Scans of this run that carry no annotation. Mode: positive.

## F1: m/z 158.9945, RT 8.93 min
#,Product m/z,rel. int.
1,54.9842,0.04
2,81.0772,0.04
3,88.0475,0.09
4,98.9703,0.27
5,98.9731,0.50
6,98.9759,1.00
7,98.9998,0.09
8,158.9939,0.27
9,158.9975,0.22

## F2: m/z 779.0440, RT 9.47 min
#,Product m/z,rel. int.
1,758.5639,0.09
2,759.5643,0.09
3,779.0405,0.95
4,779.0484,1.00

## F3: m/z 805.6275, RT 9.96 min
#,Product m/z,rel. int.
1,747.5620,0.52
2,747.5735,0.63
3,747.5851,0.40
4,805.6158,0.99
5,805.6238,1.00
6,805.6318,0.84

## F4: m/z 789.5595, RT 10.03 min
#,Product m/z,rel. int.
1,731.6061,0.04
2,766.5613,0.16
3,766.5887,0.13
4,787.1052,0.07
5,789.5568,0.86
6,789.5648,1.00

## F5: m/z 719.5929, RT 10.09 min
#,Product m/z,rel. int.
1,88.1128,0.03
2,184.0638,0.06
3,184.0772,0.09
4,185.0716,0.06
5,536.5015,0.03
6,554.3224,0.03
7,719.5916,1.00

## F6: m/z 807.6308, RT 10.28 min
#,Product m/z,rel. int.
1,184.0699,0.05
2,790.5732,0.05
3,807.6234,1.00
4,807.6354,0.68

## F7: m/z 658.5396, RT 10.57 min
#,Product m/z,rel. int.
1,59.0705,0.04
2,287.2317,0.07
3,337.2616,0.07
4,337.2693,0.11
5,337.2746,0.11
6,337.2798,0.18
7,339.3015,0.07
8,623.5044,0.11
9,641.5124,0.15
10,658.5326,1.00
11,658.5435,0.81

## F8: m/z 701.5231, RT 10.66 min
#,Product m/z,rel. int.
1,89.0665,0.04
2,364.2637,0.08
3,365.2675,0.08
4,701.5182,1.00
5,701.5294,1.00

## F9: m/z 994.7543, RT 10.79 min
#,Product m/z,rel. int.
1,761.5584,0.34
2,761.5701,0.45
3,761.5818,1.00
4,761.6052,0.28
5,782.5770,0.11
6,994.7404,0.39
7,994.7538,0.34
8,994.7672,0.34

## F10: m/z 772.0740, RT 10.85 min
#,Product m/z,rel. int.
1,760.5530,0.23
2,760.5608,0.27
3,760.5724,0.48
4,760.5803,1.00
5,760.6036,0.19
6,761.5859,0.28
7,761.5976,0.21

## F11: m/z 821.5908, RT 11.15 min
#,Product m/z,rel. int.
1,763.5799,0.27
2,763.5955,0.28
3,810.5618,0.44
4,810.5739,0.40
5,810.5900,0.88
6,810.6141,0.59
7,821.5847,1.00
8,821.5927,0.80
9,821.6008,0.77

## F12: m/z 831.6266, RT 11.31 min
#,Product m/z,rel. int.
1,648.5510,0.03
2,772.5482,0.06
3,773.6010,0.03
4,786.5760,0.06
5,787.5789,0.03
6,805.5671,0.06
7,806.0403,0.06
8,831.6156,0.68
9,831.6237,0.61
10,831.6319,1.00

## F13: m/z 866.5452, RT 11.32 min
#,Product m/z,rel. int.
1,786.5593,0.14
2,786.5751,0.46
3,786.5830,0.32
4,786.5909,0.51
5,786.6068,0.32
6,844.6136,0.19
7,844.6464,0.19
8,866.5372,1.00
9,866.5497,0.53

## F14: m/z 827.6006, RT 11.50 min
#,Product m/z,rel. int.
1,166.1420,0.06
2,769.5411,0.13
3,769.5959,0.13
4,827.5888,0.92
5,827.6050,1.00

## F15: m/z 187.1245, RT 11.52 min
#,Product m/z,rel. int.
1,55.0663,0.05
2,60.0835,0.05
3,88.0213,0.09
4,88.0292,0.09
5,104.9924,0.14
6,104.9997,0.05
7,105.0243,0.05
8,105.0359,0.05
9,115.0814,0.05
10,127.0927,0.05
11,127.9511,0.05
12,127.9591,0.09
13,145.0984,0.14
14,169.9624,0.09
15,187.1241,1.00
16,187.1280,0.52

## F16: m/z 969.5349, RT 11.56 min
#,Product m/z,rel. int.
1,939.5399,0.11
2,969.5234,0.55
3,969.5366,0.55
4,969.5453,1.00

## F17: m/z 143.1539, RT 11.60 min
#,Product m/z,rel. int.
1,59.0672,0.09
2,82.9984,0.14
3,84.0806,0.09
4,84.0858,0.14
5,101.0093,0.09
6,101.1088,0.27
7,102.0914,0.27
8,143.1531,1.00

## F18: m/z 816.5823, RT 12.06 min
#,Product m/z,rel. int.
1,57.0699,0.05
2,816.5788,1.00

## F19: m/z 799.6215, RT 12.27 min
#,Product m/z,rel. int.
1,184.0618,0.04
2,685.8661,0.04
3,693.4242,0.04
4,772.6213,0.13
5,799.6135,1.00
6,799.6215,0.61

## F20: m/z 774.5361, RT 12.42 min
#,Product m/z,rel. int.
1,774.4062,0.06
2,774.4849,0.12
3,774.4927,0.18
4,774.5320,0.79
5,774.5439,1.00
6,774.5596,0.45
7,774.5871,0.18
8,774.6068,0.32
9,774.6186,0.27
10,774.6265,0.21
11,774.6422,0.34
12,774.7523,0.03
13,774.8939,0.03

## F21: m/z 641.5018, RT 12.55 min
#,Product m/z,rel. int.
1,292.0963,0.03
2,345.0829,0.03
3,471.8789,0.03
4,497.3881,0.03
5,512.8906,0.03
6,555.9106,0.03
7,565.3781,0.03
8,579.8347,0.03
9,581.1453,0.03
10,581.1998,0.03
11,588.7656,0.03
12,594.5048,0.03
13,597.9133,0.03
14,641.4956,1.00
15,641.5063,0.76

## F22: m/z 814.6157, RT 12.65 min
#,Product m/z,rel. int.
1,184.0770,0.05
2,315.0927,0.05
3,620.5377,0.05
4,637.2899,0.05
5,686.4213,0.05
6,690.8409,0.05
7,690.9300,0.05
8,694.3361,0.05
9,708.9016,0.05
10,718.4169,0.05
11,752.3074,0.05
12,752.8306,0.05
13,754.9177,0.05
14,814.6136,1.00

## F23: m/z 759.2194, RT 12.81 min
#,Product m/z,rel. int.
1,184.0749,0.22
2,759.2166,1.00
3,759.2243,0.89

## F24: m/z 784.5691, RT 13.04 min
#,Product m/z,rel. int.
1,184.0659,0.03
2,781.6299,0.05
3,784.5637,1.00
4,784.5755,0.47

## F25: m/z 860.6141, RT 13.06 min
#,Product m/z,rel. int.
1,860.5082,0.06
2,860.5455,0.13
3,860.5538,0.19
4,860.5621,0.19
5,860.5704,0.26
6,860.5869,0.26
7,860.6201,1.00
8,860.6408,0.94
9,860.6657,0.54
10,860.6823,0.47
11,860.6989,0.23
12,861.1051,0.10

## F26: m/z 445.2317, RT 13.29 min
#,Product m/z,rel. int.
1,59.0604,0.12
2,341.0135,0.08
3,428.3721,0.08
4,429.0800,0.12
5,445.2324,1.00

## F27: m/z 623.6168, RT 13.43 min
#,Product m/z,rel. int.
1,623.3640,0.06
2,623.4310,0.12
3,623.4451,0.27
4,623.4628,0.18
5,623.5721,0.21
6,623.5969,0.49
7,623.6110,1.00
8,623.6180,0.76
9,623.6251,0.70
10,623.6321,0.39
11,623.6498,0.21
12,623.8756,0.06
13,623.9356,0.06
14,623.9532,0.09
15,623.9603,0.09

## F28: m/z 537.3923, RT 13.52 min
#,Product m/z,rel. int.
1,281.0511,0.11
2,520.1438,0.21
3,537.3918,1.00

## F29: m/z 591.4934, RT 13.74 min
#,Product m/z,rel. int.
1,209.1189,0.05
2,591.4871,0.50
3,591.4940,1.00
4,591.5009,0.61

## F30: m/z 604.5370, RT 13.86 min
#,Product m/z,rel. int.
1,59.0616,0.02
2,69.0703,0.02
3,447.2442,0.02
4,602.6555,0.08
5,604.5369,1.00
6,604.5439,0.46

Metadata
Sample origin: Homo sapiens
Preparation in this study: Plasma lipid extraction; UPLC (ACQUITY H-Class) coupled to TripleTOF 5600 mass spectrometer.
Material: plasma
Clinical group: cervical cancer
Dataset: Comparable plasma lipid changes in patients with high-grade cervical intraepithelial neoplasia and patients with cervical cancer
